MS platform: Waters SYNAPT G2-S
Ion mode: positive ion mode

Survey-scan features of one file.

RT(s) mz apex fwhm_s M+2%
89 170.092 7.2e2 11 -
89 150.112 5.0e2 6 -
89 289.033 4.5e2 6 -
89 180.102 3.5e2 15 -
90 155.081 1.7e3 6 -
90 423.196 1.2e3 18 -
90 123.079 8.2e2 7 -
90 156.101 4.8e2 9 -
90 192.138 3.8e2 6 -
90 173.092 3.5e2 6 -
91 252.160 6.8e2 11 -
91 207.148 6.1e2 8 -
91 124.087 6.0e2 10 -
91 139.085 5.0e2 5 -
91 289.058 3.5e2 8 -
91 157.097 3.3e2 17 -
92 263.095 1.1e3 9 -
92 170.081 6.8e2 6 -
92 208.096 6.0e2 16 -
92 124.024 3.9e2 6 -
92 150.066 3.2e2 9 -
93 244.117 1.3e3 7 -
93 144.081 1.3e3 5 -
93 284.109 1.0e3 6 -
93 300.083 8.3e2 10 -
93 262.109 7.0e2 10 -
93 158.092 6.3e2 7 -
93 148.112 5.9e2 12 -
93 128.082 5.0e2 8 -
93 223.142 3.7e2 28 -
93 260.065 3.6e2 23 -
93 139.087 3.4e2 7 -
94 326.376 8.5e2 40 -
94 210.184 5.6e2 13 -
94 245.098 4.2e2 9 -
95 230.138 1.2e3 6 -
95 197.102 8.4e2 8 -
95 251.102 5.6e2 12 -
95 530.527 5.1e2 17 -
95 269.302 5.0e2 14 -
